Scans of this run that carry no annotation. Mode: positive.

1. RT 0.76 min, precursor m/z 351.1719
peaks = {336.141: 57, 331.127: 225, 315.158: 102, 294.135: 134, 276.121: 167, 273.116: 67, 269.149: 56, 268.138: 107, 267.134: 949, 264.123: 549, 238.107: 98, 221.128: 500, 210.112: 90, 210.090: 117, 206.115: 60, 205.108: 110, 193.106: 77, 192.102: 999, 189.122: 68, 188.107: 64, 188.072: 81, 174.089: 390, 170.061: 128, 164.116: 60, 156.063: 112, 155.116: 69, 144.078: 128, 143.117: 157, 140.070: 107, 138.053: 118, 136.039: 101, 132.102: 167, 130.064: 285, 127.040: 69, 108.043: 302, 86.096: 121}

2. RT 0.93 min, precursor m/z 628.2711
peaks = {206.099: 42, 205.097: 330, 189.073: 126, 188.070: 999, 146.060: 81}

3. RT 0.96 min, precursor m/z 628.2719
peaks = {206.100: 33, 205.096: 317, 189.071: 115, 188.070: 999, 146.060: 55}

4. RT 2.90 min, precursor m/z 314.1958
peaks = {314.195: 999, 254.177: 62, 224.163: 190, 195.120: 64, 193.086: 51, 180.083: 42, 153.144: 69, 152.144: 431, 149.051: 48, 146.058: 40, 137.071: 44, 136.110: 121, 121.064: 46}

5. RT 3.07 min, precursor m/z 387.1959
peaks = {387.198: 83, 385.177: 63, 353.084: 54, 352.090: 229, 351.088: 999, 326.112: 114, 325.108: 761, 324.097: 52, 323.090: 231, 308.086: 93, 307.169: 66, 307.094: 172, 306.670: 257, 306.169: 785, 294.090: 62, 293.079: 108, 266.080: 55, 265.091: 57, 228.121: 59, 227.117: 53, 201.050: 122, 158.100: 50, 157.109: 590, 131.129: 337, 114.103: 78, 98.058: 90, 87.043: 49}

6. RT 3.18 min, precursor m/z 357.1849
peaks = {357.185: 138, 336.160: 64, 292.068: 169, 291.065: 882, 276.158: 564, 266.089: 177, 265.086: 999, 264.097: 34, 264.074: 71, 263.070: 353, 248.079: 33, 247.135: 60, 247.075: 151, 237.091: 113, 235.075: 67, 219.080: 73, 211.097: 81, 197.100: 53, 171.044: 71, 157.108: 376, 131.129: 424, 127.039: 30, 115.086: 33, 114.102: 153, 98.060: 107, 97.028: 31, 85.028: 34}

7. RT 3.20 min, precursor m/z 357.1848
peaks = {357.185: 125, 336.161: 70, 292.068: 167, 291.065: 903, 276.158: 527, 266.089: 181, 265.086: 999, 264.074: 65, 263.070: 371, 248.079: 32, 247.135: 65, 247.075: 174, 237.090: 115, 235.075: 63, 219.080: 78, 211.097: 70, 197.099: 53, 171.044: 74, 157.108: 376, 131.129: 418, 127.039: 32, 115.087: 37, 114.102: 161, 98.060: 107, 97.028: 31, 85.029: 45, 72.081: 32}

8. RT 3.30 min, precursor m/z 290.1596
peaks = {278.058: 88, 263.072: 37, 247.076: 32, 245.102: 43, 244.155: 112, 244.097: 264, 227.088: 48, 226.085: 307, 207.079: 32, 200.069: 69, 199.093: 172, 198.091: 999, 197.085: 115, 196.075: 171, 184.075: 60, 183.067: 176, 182.057: 41, 181.064: 421, 180.082: 71, 172.076: 83, 160.076: 33, 157.108: 35, 156.081: 47, 147.124: 45, 144.100: 70, 131.050: 173, 119.045: 54, 107.048: 36, 88.039: 49}

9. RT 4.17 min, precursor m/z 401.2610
peaks = {399.207: 53, 399.152: 999, 381.200: 64, 297.118: 63, 251.080: 54, 230.134: 53, 174.074: 57, 133.085: 117, 102.069: 54}

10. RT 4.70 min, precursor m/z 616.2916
peaks = {558.019: 58, 540.008: 161, 519.326: 266, 518.325: 888, 500.319: 43, 477.988: 62, 475.990: 42, 413.978: 47, 185.078: 59, 184.074: 999, 104.106: 203}

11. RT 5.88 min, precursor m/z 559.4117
peaks = {559.410: 999, 499.403: 44, 348.291: 67, 331.282: 37, 330.277: 121, 330.233: 28, 212.127: 105, 149.130: 28}

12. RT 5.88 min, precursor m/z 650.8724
peaks = {646.366: 50, 645.366: 220, 589.396: 58, 532.281: 181, 494.321: 44, 458.234: 33, 394.276: 112, 393.275: 424, 347.200: 68, 311.243: 138, 310.237: 999, 293.232: 48, 292.228: 373, 280.165: 35, 265.236: 46, 264.232: 135, 253.155: 86, 187.142: 47, 185.103: 49, 184.069: 36, 175.119: 218, 167.082: 212, 157.098: 64, 138.090: 42, 126.054: 152, 124.074: 71}

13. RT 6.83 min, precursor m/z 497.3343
peaks = {497.335: 999, 495.320: 203, 314.284: 30, 313.273: 64, 236.151: 65}

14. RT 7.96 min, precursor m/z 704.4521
peaks = {704.455: 114, 701.458: 60, 185.076: 103, 184.073: 999}

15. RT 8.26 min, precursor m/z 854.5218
peaks = {851.550: 39, 758.564: 32, 757.556: 127, 756.553: 269, 599.505: 160, 578.522: 101, 577.519: 261, 573.490: 45, 283.018: 257, 185.075: 61, 184.073: 999}

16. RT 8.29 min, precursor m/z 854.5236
peaks = {758.563: 37, 757.555: 132, 756.558: 242, 600.510: 45, 599.503: 370, 595.465: 33, 579.525: 43, 578.522: 159, 577.518: 480, 574.490: 60, 573.487: 84, 284.023: 36, 283.018: 539, 263.238: 41, 185.075: 45, 184.073: 999}

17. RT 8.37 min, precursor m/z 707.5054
peaks = {707.506: 999, 705.491: 495, 704.481: 78, 393.260: 53, 184.073: 726}

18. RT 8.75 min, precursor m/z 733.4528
peaks = {733.451: 847, 730.544: 62, 577.521: 75, 521.300: 47, 491.370: 36, 453.212: 65, 433.222: 35, 337.279: 44, 304.266: 38, 185.076: 42, 184.072: 999}

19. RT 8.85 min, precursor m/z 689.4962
peaks = {689.495: 999, 687.481: 212, 686.460: 42, 550.480: 55, 549.493: 168, 393.262: 76, 338.241: 69, 337.236: 94, 184.070: 49}

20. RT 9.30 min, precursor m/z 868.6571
peaks = {868.660: 154, 605.540: 95, 604.539: 105, 603.531: 34, 185.077: 61, 184.073: 999}

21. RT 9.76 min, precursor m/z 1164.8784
peaks = {809.585: 148, 808.584: 236, 787.599: 75, 786.603: 156, 784.579: 58, 783.570: 194, 782.568: 453, 762.589: 56, 761.589: 155, 760.585: 351, 749.510: 69, 724.494: 51, 723.494: 84, 625.522: 37, 599.498: 54, 185.076: 55, 184.073: 999, 146.982: 81, 86.095: 31}

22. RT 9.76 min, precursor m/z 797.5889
peaks = {787.603: 36, 786.604: 55, 783.572: 40, 782.566: 63, 750.510: 39, 749.507: 66, 625.519: 58, 603.536: 38, 504.342: 111, 221.070: 34, 185.076: 56, 184.073: 999, 146.980: 103}

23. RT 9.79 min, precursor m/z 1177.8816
peaks = {810.593: 55, 809.586: 234, 808.583: 389, 788.612: 40, 787.602: 140, 786.599: 317, 784.574: 37, 783.567: 123, 782.567: 256, 761.586: 79, 760.586: 172, 750.512: 32, 749.510: 115, 723.496: 60, 625.516: 54, 599.498: 33, 185.076: 49, 184.073: 999, 146.981: 95}

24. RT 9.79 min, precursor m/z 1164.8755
peaks = {809.581: 79, 808.582: 213, 787.604: 89, 786.603: 178, 784.564: 61, 783.573: 185, 782.566: 453, 762.589: 51, 761.586: 147, 760.585: 330, 749.504: 39, 724.514: 40, 723.492: 120, 600.507: 33, 599.506: 38, 185.076: 50, 184.073: 999, 146.982: 114}

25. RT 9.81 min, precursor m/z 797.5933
peaks = {787.604: 65, 786.595: 101, 782.566: 60, 750.518: 48, 749.511: 75, 626.514: 38, 625.514: 67, 603.535: 66, 504.345: 93, 185.074: 69, 184.072: 999, 146.980: 138}

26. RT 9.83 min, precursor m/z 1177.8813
peaks = {810.586: 56, 809.585: 179, 808.584: 425, 788.607: 36, 787.600: 151, 786.600: 301, 783.571: 103, 782.567: 250, 761.588: 66, 760.588: 201, 750.513: 33, 749.509: 104, 724.494: 41, 723.493: 48, 625.514: 58, 185.075: 47, 184.073: 999, 146.982: 87}

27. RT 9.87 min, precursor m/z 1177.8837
peaks = {810.590: 59, 809.586: 197, 808.583: 465, 788.607: 33, 787.608: 172, 786.601: 333, 784.573: 42, 783.572: 123, 782.567: 274, 761.588: 72, 760.586: 172, 750.512: 39, 749.506: 124, 723.493: 64, 625.515: 51, 185.075: 45, 184.073: 999, 146.981: 68}

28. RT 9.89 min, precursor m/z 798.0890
peaks = {787.602: 53, 786.599: 110, 750.498: 34, 749.512: 101, 626.518: 32, 625.516: 45, 603.531: 39, 505.351: 32, 504.345: 80, 185.077: 74, 184.073: 999, 146.980: 134, 125.001: 31}

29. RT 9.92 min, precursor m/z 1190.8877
peaks = {810.590: 104, 809.588: 358, 808.584: 782, 788.609: 60, 787.605: 218, 786.602: 544, 782.566: 66, 750.519: 95, 749.509: 201, 626.523: 39, 625.521: 128, 603.538: 48, 504.349: 34, 185.077: 61, 184.073: 999, 146.981: 121}

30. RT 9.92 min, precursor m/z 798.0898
peaks = {787.609: 55, 786.600: 89, 750.511: 35, 749.512: 92, 626.518: 34, 625.520: 68, 617.453: 37, 603.537: 59, 504.346: 85, 185.076: 56, 184.073: 999, 146.980: 182}

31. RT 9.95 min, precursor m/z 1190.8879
peaks = {810.595: 82, 809.587: 292, 808.584: 669, 788.613: 62, 787.607: 221, 786.601: 480, 783.574: 30, 782.566: 41, 750.515: 84, 749.512: 163, 626.523: 37, 625.519: 107, 603.539: 36, 185.076: 49, 184.073: 999, 146.981: 83}

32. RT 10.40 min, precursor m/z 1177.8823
peaks = {810.591: 42, 809.585: 195, 808.584: 401, 788.609: 35, 787.606: 121, 786.603: 314, 783.578: 104, 782.568: 216, 761.586: 63, 760.583: 154, 750.511: 42, 749.506: 88, 723.497: 47, 625.518: 54, 307.262: 102, 185.075: 61, 184.073: 999, 146.982: 71}

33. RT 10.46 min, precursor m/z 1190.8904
peaks = {810.592: 97, 809.586: 311, 808.584: 752, 788.609: 65, 787.605: 244, 786.601: 565, 782.567: 31, 750.516: 57, 749.509: 206, 626.522: 44, 625.517: 100, 603.541: 30, 307.260: 71, 185.075: 55, 184.073: 999, 146.982: 70}

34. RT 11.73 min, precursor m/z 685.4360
peaks = {685.436: 999, 685.319: 31}

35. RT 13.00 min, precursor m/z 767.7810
peaks = {767.777: 999, 737.516: 83, 699.486: 68, 679.463: 92, 670.957: 72, 670.458: 93, 641.941: 91, 641.439: 59, 621.419: 51, 612.410: 112, 603.540: 66, 583.896: 64, 583.398: 77, 570.715: 54, 554.368: 68, 532.360: 51, 525.349: 103, 513.014: 60, 496.336: 59, 473.978: 98, 467.811: 148, 467.308: 137, 459.248: 88, 457.231: 85, 438.289: 103, 435.288: 99, 410.268: 49, 409.267: 121, 389.250: 70, 380.245: 121, 351.225: 70, 313.196: 70, 244.169: 48, 195.000: 60, 164.002: 50, 117.088: 95}

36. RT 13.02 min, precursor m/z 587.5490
peaks = {587.549: 999, 587.448: 36}

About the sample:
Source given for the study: food metagenome
MS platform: maXis
This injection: extract: ethanol-water (19:1); setting: solid material, frozen; material: Grain_mixture_only_brewing; food category: food_source_plant; method: C18 reverse phase UHPLC, ESI positive, Bruker maXis impact HD
Data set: GFOP - Food - Beverage - Data set 1
Accession: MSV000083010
